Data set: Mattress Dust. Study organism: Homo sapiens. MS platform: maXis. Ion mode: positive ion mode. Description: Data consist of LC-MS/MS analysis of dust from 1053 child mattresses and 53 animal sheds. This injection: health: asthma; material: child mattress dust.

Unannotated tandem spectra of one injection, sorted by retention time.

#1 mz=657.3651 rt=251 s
{"peakList": [[654.349, 4], [657.366, 100]]}

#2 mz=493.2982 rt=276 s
{"peakList": [[491.266, 8], [491.761, 9], [493.297, 100]]}

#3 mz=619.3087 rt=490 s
{"peakList": [[115.110, 4], [499.361, 10], [500.372, 3], [619.311, 100]]}

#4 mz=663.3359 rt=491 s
{"peakList": [[543.382, 7], [544.391, 3], [563.392, 2], [663.337, 100]]}

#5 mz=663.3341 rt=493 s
{"peakList": [[133.087, 10], [371.165, 6], [543.386, 6], [663.335, 100]]}

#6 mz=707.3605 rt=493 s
{"peakList": [[587.416, 4], [605.426, 3], [606.422, 4], [607.431, 5], [707.361, 100]]}

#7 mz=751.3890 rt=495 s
{"peakList": [[177.111, 5], [650.450, 8], [651.458, 9], [652.441, 5], [751.390, 100]]}

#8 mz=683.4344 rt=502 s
{"peakList": [[683.432, 100]]}

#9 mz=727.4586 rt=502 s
{"peakList": [[724.445, 5], [727.459, 100]]}

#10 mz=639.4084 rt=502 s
{"peakList": [[639.406, 100]]}

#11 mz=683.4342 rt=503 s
{"peakList": [[683.432, 100]]}

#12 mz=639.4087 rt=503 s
{"peakList": [[553.298, 3], [639.409, 100]]}

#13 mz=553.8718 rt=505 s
{"peakList": [[133.087, 4], [465.243, 4], [551.353, 100], [552.360, 40]]}

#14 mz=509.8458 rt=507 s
{"peakList": [[133.085, 4], [144.076, 7], [177.109, 8], [199.094, 3], [289.158, 3], [333.186, 6], [375.198, 3], [377.218, 3], [421.224, 4], [507.328, 100], [508.331, 34]]}

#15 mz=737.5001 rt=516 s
{"peakList": [[133.088, 5], [737.501, 100]]}

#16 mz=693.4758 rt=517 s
{"peakList": [[173.154, 2], [693.475, 100]]}

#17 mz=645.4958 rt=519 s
{"peakList": [[127.147, 24], [133.086, 100], [177.112, 60], [257.250, 38], [460.286, 28], [627.452, 23]]}

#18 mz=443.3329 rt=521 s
{"peakList": [[323.291, 14], [324.297, 5], [385.186, 4], [443.333, 100]]}

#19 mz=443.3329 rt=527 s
{"peakList": [[109.103, 2], [309.277, 55], [310.281, 14], [311.280, 2], [323.290, 3], [385.182, 2], [443.334, 100]]}

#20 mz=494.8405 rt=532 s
{"peakList": [[133.084, 100], [144.075, 55], [166.090, 55], [177.111, 70], [178.115, 32], [221.132, 34], [333.186, 66], [377.213, 63], [427.212, 56], [481.273, 34]]}

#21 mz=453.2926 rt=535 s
{"peakList": [[133.086, 13], [166.089, 10], [177.112, 9], [289.162, 9], [377.217, 9], [453.292, 100]]}

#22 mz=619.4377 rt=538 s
{"peakList": [[619.437, 100]]}

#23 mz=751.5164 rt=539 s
{"peakList": [[133.085, 3], [175.133, 2], [751.517, 100]]}

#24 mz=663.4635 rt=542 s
{"peakList": [[133.086, 2], [663.465, 100]]}

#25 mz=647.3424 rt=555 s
{"peakList": [[147.102, 4], [283.267, 7], [527.386, 7], [645.738, 5], [647.341, 100]]}

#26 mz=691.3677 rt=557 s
{"peakList": [[571.414, 4], [691.367, 100]]}

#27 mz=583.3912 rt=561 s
{"peakList": [[199.129, 8], [255.162, 4], [283.263, 9], [309.278, 6], [331.209, 4], [389.253, 5], [447.286, 4], [505.326, 5], [583.394, 100]]}

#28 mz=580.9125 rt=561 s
{"peakList": [[157.101, 62], [175.134, 73], [199.135, 67], [255.156, 51], [283.264, 65], [309.274, 42], [389.248, 100], [448.298, 40], [505.331, 56], [506.353, 55], [563.378, 47]]}

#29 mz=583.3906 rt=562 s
{"peakList": [[117.092, 3], [175.133, 5], [199.134, 12], [255.156, 3], [283.258, 6], [284.269, 5], [309.276, 8], [310.287, 4], [331.203, 5], [389.258, 6], [447.292, 4], [505.335, 5], [563.381, 4], [580.356, 4], [583.391, 100]]}

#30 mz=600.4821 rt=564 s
{"peakList": [[215.128, 79], [216.129, 11], [311.293, 100], [312.297, 20], [313.295, 5], [598.394, 3], [600.480, 30]]}

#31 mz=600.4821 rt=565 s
{"peakList": [[133.085, 6], [215.128, 77], [216.129, 11], [311.294, 100], [312.296, 23], [313.304, 5], [600.482, 34]]}

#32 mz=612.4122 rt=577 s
{"peakList": [[117.090, 6], [133.084, 5], [144.075, 11], [157.102, 5], [166.090, 4], [177.113, 7], [229.146, 10], [377.212, 8], [389.255, 5], [447.285, 7], [505.345, 7], [563.377, 5], [612.411, 100]]}

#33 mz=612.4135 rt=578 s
{"peakList": [[117.089, 5], [175.132, 4], [177.111, 7], [311.300, 4], [313.200, 6], [331.208, 4], [389.245, 8], [390.250, 5], [447.285, 4], [505.342, 4], [506.332, 4], [507.348, 4], [563.373, 4], [612.412, 100]]}

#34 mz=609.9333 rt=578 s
{"peakList": [[117.089, 65], [233.174, 50], [313.196, 40], [331.212, 35], [371.245, 40], [389.249, 100], [447.291, 56], [448.290, 26], [505.332, 93], [561.359, 33], [563.377, 59]]}

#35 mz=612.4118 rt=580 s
{"peakList": [[144.074, 5], [175.130, 6], [233.173, 4], [283.259, 4], [331.206, 4], [389.246, 6], [390.258, 9], [447.296, 9], [503.320, 5], [563.373, 8], [612.411, 100]]}

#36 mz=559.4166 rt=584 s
{"peakList": [[559.024, 3], [559.418, 100]]}

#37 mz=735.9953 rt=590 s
{"peakList": [[133.088, 88], [144.076, 100], [166.090, 64], [188.100, 50], [221.135, 61], [254.146, 44], [333.185, 73], [377.216, 84]]}

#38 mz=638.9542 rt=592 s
{"peakList": [[117.092, 76], [158.124, 42], [175.132, 75], [186.121, 36], [255.165, 40], [331.198, 44], [371.234, 47], [387.240, 47], [389.253, 100], [447.293, 92], [448.296, 65], [503.325, 42], [505.337, 51], [561.365, 42], [563.361, 48], [621.415, 61]]}

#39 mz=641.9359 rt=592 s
{"peakList": [[117.088, 5], [133.088, 7], [175.134, 6], [371.238, 5], [389.255, 9], [447.292, 6], [448.284, 6], [563.383, 6], [641.934, 100]]}

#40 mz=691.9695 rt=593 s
{"peakList": [[133.085, 100], [144.075, 57], [166.091, 42], [177.111, 50], [188.102, 25], [221.137, 28], [232.127, 17], [254.139, 15], [265.161, 17], [311.293, 25], [333.188, 28], [334.195, 20], [377.214, 27], [385.262, 16], [690.093, 16]]}

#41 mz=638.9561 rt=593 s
{"peakList": [[117.091, 88], [157.100, 47], [157.123, 34], [175.133, 57], [186.121, 39], [233.173, 53], [273.170, 37], [331.204, 56], [389.253, 100], [390.248, 33], [447.291, 86], [448.289, 50], [505.336, 80], [506.335, 31], [563.379, 75], [564.381, 50], [603.404, 29], [621.418, 50]]}

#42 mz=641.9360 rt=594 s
{"peakList": [[117.093, 6], [133.086, 7], [255.155, 4], [331.206, 8], [389.252, 15], [390.253, 5], [415.249, 4], [447.290, 7], [448.299, 4], [505.344, 9], [563.368, 9], [640.406, 5], [641.934, 100]]}

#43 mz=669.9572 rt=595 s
{"peakList": [[124.082, 24], [131.073, 18], [133.086, 100], [144.078, 66], [161.115, 17], [166.087, 46], [177.113, 54], [188.104, 21], [210.114, 23], [221.141, 22], [311.295, 29], [377.219, 21], [421.244, 20], [457.310, 19], [525.295, 20], [657.377, 25], [658.368, 28]]}

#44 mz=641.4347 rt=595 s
{"peakList": [[133.086, 6], [157.107, 3], [175.132, 4], [177.111, 3], [186.120, 2], [233.178, 3], [313.200, 5], [331.207, 3], [371.237, 4], [389.253, 7], [390.251, 4], [429.287, 2], [447.294, 7], [487.324, 2], [505.337, 8], [563.372, 4], [564.370, 3], [641.435, 100]]}

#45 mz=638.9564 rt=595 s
{"peakList": [[117.092, 73], [157.102, 54], [175.133, 82], [177.115, 25], [186.125, 28], [313.199, 39], [331.207, 42], [371.242, 36], [389.254, 100], [415.257, 24], [447.293, 91], [505.335, 62], [506.338, 25], [563.379, 56], [621.417, 46], [622.430, 24]]}

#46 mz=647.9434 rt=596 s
{"peakList": [[117.090, 18], [133.085, 80], [144.076, 100], [166.091, 39], [177.111, 62], [188.102, 38], [232.128, 17], [254.140, 19], [333.188, 25], [377.215, 33], [378.217, 25], [421.247, 40]]}

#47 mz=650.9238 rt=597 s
{"peakList": [[133.085, 10], [144.075, 9], [166.089, 4], [173.150, 4], [177.113, 11], [377.221, 7], [647.468, 21], [648.471, 16], [650.924, 100]]}

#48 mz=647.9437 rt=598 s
{"peakList": [[133.087, 100], [134.086, 28], [144.076, 74], [166.093, 95], [177.114, 43], [188.101, 32], [210.122, 35], [289.157, 30], [311.294, 32], [377.218, 40]]}

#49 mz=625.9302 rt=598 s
{"peakList": [[133.087, 42], [144.077, 23], [166.087, 27], [175.096, 19], [177.112, 100], [188.101, 17], [221.136, 18], [305.158, 12], [311.290, 15], [333.185, 37], [377.214, 36], [419.226, 24], [421.236, 16], [573.434, 20], [614.334, 15]]}

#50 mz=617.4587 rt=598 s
{"peakList": [[177.115, 2], [283.253, 2], [617.459, 100]]}

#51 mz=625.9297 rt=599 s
{"peakList": [[133.085, 100], [134.084, 17], [144.075, 50], [166.090, 35], [177.112, 68], [178.114, 24], [188.104, 24], [210.114, 19], [221.139, 25], [283.263, 57], [311.294, 59], [312.298, 19], [333.189, 35], [375.196, 26], [377.215, 43], [420.228, 16], [613.335, 18]]}

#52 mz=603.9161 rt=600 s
{"peakList": [[133.086, 91], [134.095, 26], [144.077, 100], [166.090, 31], [177.113, 91], [188.104, 39], [221.135, 37], [265.167, 35], [289.158, 27], [333.190, 66], [377.212, 84], [378.220, 28], [419.221, 26], [421.241, 50], [471.329, 29], [485.340, 35], [507.289, 26], [570.298, 32]]}

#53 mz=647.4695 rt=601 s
{"peakList": [[606.392, 2], [647.471, 100]]}

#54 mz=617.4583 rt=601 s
{"peakList": [[311.295, 6], [617.458, 100]]}

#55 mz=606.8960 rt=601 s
{"peakList": [[133.087, 3], [177.113, 3], [311.289, 3], [377.209, 2], [603.442, 61], [604.446, 100], [606.894, 30]]}

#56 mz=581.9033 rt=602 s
{"peakList": [[133.086, 100], [144.078, 64], [146.093, 15], [155.098, 15], [166.088, 52], [177.112, 42], [199.096, 15], [221.137, 30], [283.259, 68], [309.184, 14], [333.192, 45], [375.199, 17], [377.216, 37], [421.238, 15], [455.330, 18], [463.260, 15], [515.356, 17], [525.281, 17]]}

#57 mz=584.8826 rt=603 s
{"peakList": [[133.086, 8], [144.075, 6], [177.112, 6], [283.262, 15], [284.270, 6], [311.290, 10], [312.304, 5], [377.214, 8], [420.230, 4], [421.238, 6], [569.320, 5], [584.883, 100]]}

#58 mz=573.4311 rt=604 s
{"peakList": [[573.348, 1], [573.433, 100]]}

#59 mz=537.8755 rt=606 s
{"peakList": [[133.086, 100], [144.077, 31], [155.101, 24], [166.088, 26], [177.110, 47], [188.101, 15], [221.138, 16], [283.260, 21], [333.185, 27], [377.213, 43], [421.241, 15], [457.316, 14], [525.289, 18], [526.288, 16]]}

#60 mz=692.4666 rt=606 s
{"peakList": [[157.098, 10], [179.116, 6], [186.125, 7], [313.194, 6], [389.243, 6], [447.299, 8], [491.318, 7], [505.331, 5], [550.361, 7], [563.378, 6], [607.404, 8], [692.465, 100]]}

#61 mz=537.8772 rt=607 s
{"peakList": [[124.080, 19], [133.086, 100], [144.076, 52], [166.087, 43], [177.113, 72], [188.100, 21], [221.139, 22], [289.164, 16], [333.183, 37], [377.214, 26], [419.217, 21], [441.307, 21], [525.281, 30], [526.300, 21]]}

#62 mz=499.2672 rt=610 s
{"peakList": [[139.035, 9], [142.940, 13], [183.056, 6], [419.309, 5], [496.329, 26], [496.832, 22], [497.331, 11], [499.267, 100]]}

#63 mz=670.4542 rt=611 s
{"peakList": [[117.091, 5], [157.102, 3], [175.132, 6], [186.122, 4], [313.197, 4], [331.210, 5], [371.238, 4], [389.253, 9], [390.262, 4], [447.294, 9], [487.315, 2], [505.333, 6], [506.345, 5], [563.378, 8], [565.381, 3], [621.417, 5], [670.455, 100]]}

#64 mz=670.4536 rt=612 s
{"peakList": [[117.089, 3], [157.104, 2], [175.133, 5], [186.118, 6], [233.173, 2], [313.197, 3], [331.208, 3], [389.251, 10], [447.291, 10], [448.291, 7], [505.336, 4], [563.375, 5], [564.380, 3], [619.406, 3], [621.413, 4], [670.454, 100]]}

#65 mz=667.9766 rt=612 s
{"peakList": [[117.092, 43], [157.107, 42], [175.134, 79], [215.143, 35], [291.215, 26], [313.196, 46], [331.208, 45], [371.237, 39], [389.252, 100], [429.279, 44], [447.292, 96], [448.293, 28], [503.308, 30], [505.333, 78], [506.332, 36], [563.373, 28], [619.406, 33], [621.415, 33]]}

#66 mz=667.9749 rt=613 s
{"peakList": [[117.089, 35], [157.125, 46], [175.130, 66], [215.144, 35], [233.175, 74], [313.201, 51], [331.208, 35], [371.245, 50], [389.253, 74], [390.246, 29], [447.291, 100], [448.296, 37], [505.333, 100], [506.334, 33], [563.375, 49], [621.409, 43]]}

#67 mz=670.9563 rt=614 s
{"peakList": [[117.091, 9], [144.071, 7], [175.133, 13], [177.111, 7], [186.120, 7], [215.145, 6], [233.170, 6], [257.240, 6], [313.197, 9], [389.252, 15], [447.298, 9], [505.337, 17], [563.373, 12], [669.426, 6], [670.954, 100]]}

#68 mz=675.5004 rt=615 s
{"peakList": [[672.461, 4], [675.500, 100]]}

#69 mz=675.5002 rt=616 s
{"peakList": [[674.423, 4], [675.499, 100]]}

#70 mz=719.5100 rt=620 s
{"peakList": [[117.092, 53], [157.104, 46], [175.129, 41], [375.231, 52], [433.276, 84], [447.293, 100], [505.341, 96], [506.330, 46], [549.349, 72], [563.377, 50], [679.444, 44]]}

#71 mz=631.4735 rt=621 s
{"peakList": [[175.135, 2], [631.474, 100]]}

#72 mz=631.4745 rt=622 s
{"peakList": [[630.411, 2], [631.347, 9], [631.476, 100]]}

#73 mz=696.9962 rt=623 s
{"peakList": [[117.087, 67], [133.084, 36], [137.106, 32], [157.104, 100], [175.134, 79], [186.122, 53], [233.174, 68], [331.209, 44], [367.266, 34], [389.253, 88], [445.288, 33], [447.294, 80], [448.300, 33], [505.333, 90], [563.378, 39], [564.386, 44], [617.462, 38], [679.469, 68]]}

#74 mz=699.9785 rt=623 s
{"peakList": [[117.092, 9], [133.086, 7], [175.132, 7], [177.112, 10], [186.122, 5], [244.167, 7], [331.211, 6], [389.257, 12], [447.290, 9], [448.296, 7], [459.284, 6], [505.334, 13], [563.370, 5], [621.417, 9], [661.451, 5], [699.978, 100]]}
